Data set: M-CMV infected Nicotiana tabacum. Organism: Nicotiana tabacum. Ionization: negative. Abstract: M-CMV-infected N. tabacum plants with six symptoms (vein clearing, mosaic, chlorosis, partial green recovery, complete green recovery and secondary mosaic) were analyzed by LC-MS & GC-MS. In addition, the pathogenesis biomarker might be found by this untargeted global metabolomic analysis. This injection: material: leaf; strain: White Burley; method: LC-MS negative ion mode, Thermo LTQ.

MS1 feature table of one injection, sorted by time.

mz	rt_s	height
495.9	37	5.7e3
440.9	37	5.6e3
572.8	37	5.6e3
201.0	37	5.5e3
110.9	38	3.0e4
108.9	38	2.7e4
169.0	38	1.4e4
211.0	38	1.3e4
285.0	38	8.6e3
215.1	38	8.0e3
243.0	38	7.4e3
156.0	38	7.3e3
672.4	38	6.9e3
512.8	38	6.8e3
316.9	38	6.7e3
240.9	38	6.7e3
158.1	38	6.5e3
554.7	38	6.2e3
488.8	38	6.1e3
344.8	38	6.1e3
439.8	38	6.0e3
421.1	38	6.0e3
281.0	38	5.8e3
535.9	38	5.8e3
459.0	38	5.7e3
525.0	38	5.5e3
135.8	38	8.1e4
137.9	38	4.1e4
167.0	38	3.6e4
210.0	38	2.8e4
136.9	38	1.6e4
183.0	38	1.2e4
235.0	38	1.0e4
205.0	38	9.9e3
212.0	38	9.7e3
198.0	38	9.0e3
271.8	38	8.9e3
292.0	38	6.2e3
312.8	38	6.1e3
745.7	38	6.1e3
680.7	38	5.6e3
236.9	39	2.1e4
236.0	39	2.0e4
336.8	39	1.4e4
238.9	39	1.0e4
237.9	39	8.2e3
464.9	39	7.8e3
438.0	39	7.6e3
298.9	39	7.3e3
970.8	39	7.0e3
539.8	39	6.9e3
336.0	39	6.7e3
751.2	39	6.3e3
565.9	39	5.6e3
162.9	39	3.6e5
162.0	39	1.2e5
263.8	39	4.9e4
262.9	39	4.7e4
364.8	39	3.1e4
465.8	39	2.4e4
108.0	39	2.3e4
363.7	39	2.0e4
194.0	39	1.9e4
566.7	39	1.4e4
362.9	39	1.3e4
438.8	39	1.0e4
565.5	39	9.4e3
671.6	39	7.6e3
361.9	39	6.6e3
649.9	39	6.1e3
123.9	40	7.0e5
125.0	40	2.3e5
131.0	40	7.5e4
208.0	40	3.0e4
246.0	40	2.5e4
245.0	40	1.7e4
219.0	40	1.1e4
249.1	40	1.7e5
248.1	40	2.6e4
287.0	40	1.3e4
315.1	40	1.1e4
152.0	40	7.6e3
470.0	40	6.2e3
145.1	40	2.3e5
332.2	40	8.6e4
118.1	40	7.1e4
318.2	40	2.5e4
370.0	40	2.3e4
286.0	40	2.2e4
331.3	40	1.8e4
221.0	40	1.4e4
329.2	40	1.2e4
410.1	40	1.1e4
557.0	40	9.4e3
268.1	40	8.6e3
549.9	40	7.9e3
356.0	40	7.5e3
407.9	40	7.0e3
543.1	40	6.9e3
369.0	40	6.8e3
343.1	40	6.2e3
186.1	41	6.2e5
185.2	41	1.4e5
222.1	41	1.1e5
373.1	41	8.3e4
366.1	41	8.0e4
191.0	41	6.2e4
325.1	41	4.1e4
224.1	41	4.0e4
123.1	41	3.6e4
372.2	41	3.1e4
105.1	41	3.0e4
411.1	41	2.4e4
232.1	41	2.2e4
149.1	41	2.1e4
305.2	41	1.9e4
83.0	41	1.5e4
341.1	41	1.5e4
298.1	41	1.4e4
104.1	41	1.3e4
168.2	41	1.1e4
311.1	41	1.1e4
371.0	41	1.0e4
117.1	41	9.4e3
354.2	41	8.3e3
166.1	41	7.4e3
395.1	41	6.3e3
377.1	41	5.7e3
179.1	41	5.6e5
215.0	41	9.2e4
89.1	41	3.9e4
217.1	41	3.2e4
359.0	41	3.0e4
404.0	41	2.7e4
365.3	41	2.2e4
184.2	41	2.2e4
157.1	41	2.2e4
225.0	41	2.2e4
173.2	41	2.1e4
119.0	41	1.9e4
102.1	41	1.2e4
143.1	41	1.1e4
122.1	41	1.0e4
81.0	41	8.3e3
381.0	41	6.8e3
398.1	41	6.3e3
242.0	42	5.9e4
133.0	42	4.4e4
226.0	42	1.4e4
397.0	42	1.4e4
151.1	42	1.3e4
121.0	42	1.1e4
388.0	42	6.4e3
358.3	42	6.1e3
403.0	42	5.8e3
382.0	42	5.7e3
469.0	42	5.7e3
87.0	42	3.1e4
278.9	42	2.6e4
207.9	42	2.0e4
88.2	42	8.4e3
435.0	42	6.1e3
227.1	42	5.7e3
364.0	43	2.4e4
128.0	43	1.5e4
368.2	43	1.0e4
120.1	43	6.4e3
337.1	43	6.3e3
160.9	44	1.2e5
134.9	44	1.0e5
260.8	44	2.5e4
154.1	44	1.9e4
103.0	44	7.7e3
200.9	44	7.1e3
91.0	44	4.9e4
137.0	44	1.2e4
355.1	44	9.7e3
153.0	44	9.4e3
298.9	44	8.9e3
134.1	44	5.7e3
114.1	44	2.2e4
189.1	44	1.6e4
260.2	45	1.2e4
415.2	45	7.7e4
453.2	45	2.1e4
259.1	45	1.0e4
437.2	45	9.5e3
129.0	45	8.3e3
253.1	46	3.7e4
159.1	46	6.5e3
160.3	46	3.7e4
158.1	47	9.4e3
284.1	47	1.6e4
144.2	47	6.7e3
203.1	47	6.1e3
188.0	48	2.9e4
250.0	48	6.0e3
204.1	49	7.2e3
173.0	49	2.2e4
341.1	50	2.6e4
116.0	52	2.7e4
311.0	52	1.0e4
222.7	53	3.2e4
174.0	53	6.7e3
260.0	54	6.7e3
303.9	54	6.1e3
264.8	55	8.9e3
329.1	57	1.7e4
98.2	58	5.9e3
197.0	62	2.1e4
395.0	62	1.6e4
151.0	64	3.8e5
208.9	64	1.6e4
343.1	64	1.2e4
312.7	64	1.1e4
268.8	64	8.1e3
148.0	65	8.9e3
98.4	65	6.9e3
373.1	67	6.7e3
279.1	67	6.1e3
218.1	71	1.9e5
246.8	71	4.6e4
309.1	71	1.1e4
168.0	72	4.9e4
180.0	72	1.6e4
150.1	74	1.1e4
187.1	75	1.7e4
242.0	75	1.1e4
244.0	77	3.7e4
297.1	77	6.2e3
208.0	78	5.7e3
130.0	80	3.2e4
328.9	80	1.6e4
361.1	80	8.6e3
180.0	80	5.7e3
283.2	82	1.0e4
243.0	82	4.4e5
315.2	82	4.5e4
486.9	82	3.7e4
304.7	82	1.7e4
286.6	82	1.1e4
111.1	82	1.0e4
558.9	82	9.6e3
342.7	82	7.9e3
289.0	82	7.2e3
306.0	83	2.4e4
279.0	83	1.8e4
377.1	83	1.2e4
281.0	83	5.7e3
133.0	83	6.5e5
191.0	83	8.7e3
130.1	84	7.2e4
341.1	85	1.2e4
218.0	86	9.3e4
792.5	86	9.0e3
236.9	86	1.5e4
293.1	87	1.8e4
243.0	88	7.6e4
346.1	88	2.2e4
216.0	88	1.2e4
166.0	88	8.4e3
285.1	91	2.6e4
142.0	91	8.5e3
285.1	94	8.6e3
385.2	95	7.9e4
138.0	95	8.3e3
282.2	95	1.0e4
134.0	96	2.5e5
196.9	96	2.7e4
250.8	96	1.1e4
207.0	96	1.0e4
299.1	96	7.9e3
170.0	96	7.2e3
293.2	96	1.2e4
260.9	97	1.6e4
232.1	98	1.0e4
331.1	98	7.4e3
446.2	99	9.9e3
293.1	100	1.9e4
357.1	100	8.5e3
301.0	102	8.6e3
136.0	102	1.0e4
330.1	103	5.0e4
98.3	103	6.4e3
146.0	104	5.6e3
355.0	104	6.3e3
301.1	105	7.9e3
187.1	105	5.7e3
372.2	106	7.9e3
339.2	106	6.6e3
385.1	106	5.8e3
343.1	108	6.8e3
307.1	109	1.4e4
504.2	110	7.8e3
287.1	110	1.2e4
355.0	113	1.8e4
504.2	113	5.6e3
172.1	115	1.7e5
171.1	115	9.6e4
170.1	115	6.2e4
169.1	115	2.0e4
270.1	116	6.8e3
164.0	117	1.5e5
337.1	117	1.3e4
327.2	119	7.3e3
739.2	121	5.6e3
241.1	122	6.4e3
132.1	126	7.5e3
349.3	130	9.1e3
367.1	130	5.6e3
208.1	130	1.4e6
417.1	130	2.3e5
416.4	130	4.9e4
627.0	130	1.8e4
439.3	130	1.1e4
254.1	130	1.0e4
664.4	130	1.0e4
648.4	130	9.4e3
207.1	130	1.4e5
415.5	130	1.6e4
203.1	132	3.9e4
247.1	134	6.0e3
351.1	136	1.2e4
279.1	141	1.1e4
307.2	141	8.1e3
349.1	142	1.2e4
299.1	145	1.6e4
337.1	147	1.4e4
421.1	148	8.3e3
351.1	150	7.0e4
352.8	152	1.8e4
191.1	152	1.4e4
344.2	153	5.9e3
367.1	154	6.7e3
467.2	155	1.6e4
126.1	155	3.0e4
125.0	155	6.7e3
371.2	159	7.1e3
191.0	160	1.0e4
319.0	162	3.0e4
261.1	164	1.4e4
319.0	165	2.3e4
175.0	166	7.2e3
683.1	167	6.7e3
472.3	168	3.0e4
395.1	168	7.4e3
164.1	169	1.1e4
697.1	169	6.1e3
171.1	170	2.8e4
203.0	170	1.6e4
387.0	174	6.6e3
686.3	175	4.8e4
198.1	176	1.9e6
398.9	176	9.7e4
401.0	176	3.7e4
396.3	176	2.1e4
259.7	176	1.6e4
419.1	176	1.0e4
600.1	176	9.1e3
421.1	176	9.0e3
636.2	176	9.0e3
281.9	176	8.4e3
634.2	176	7.9e3
234.0	176	7.2e3
396.9	177	9.3e4
620.2	177	6.9e3
607.5	177	6.2e3
618.3	177	5.8e3
269.1	177	2.2e4
467.9	177	2.0e4
702.3	178	2.6e4
681.0	179	2.7e4
855.3	179	7.2e3
227.1	182	2.5e4
255.2	182	1.9e4
215.1	183	8.1e3
188.9	183	4.1e4
190.9	183	2.8e4
485.2	184	9.4e3
385.2	185	2.1e4
686.3	186	3.0e4
702.4	186	1.7e4
387.1	188	2.1e4
430.9	188	1.8e4
242.1	191	5.1e5
244.0	191	4.4e5
486.8	191	3.9e4
484.8	191	2.4e4
488.7	191	2.2e4
486.1	191	1.4e4
509.1	191	7.4e3
328.0	191	5.7e3
777.9	191	5.5e3
779.9	191	6.3e3
839.4	192	5.9e3
229.1	193	1.5e4
698.3	195	4.7e4
535.2	195	4.3e4
413.2	195	1.2e4
381.2	197	6.5e3
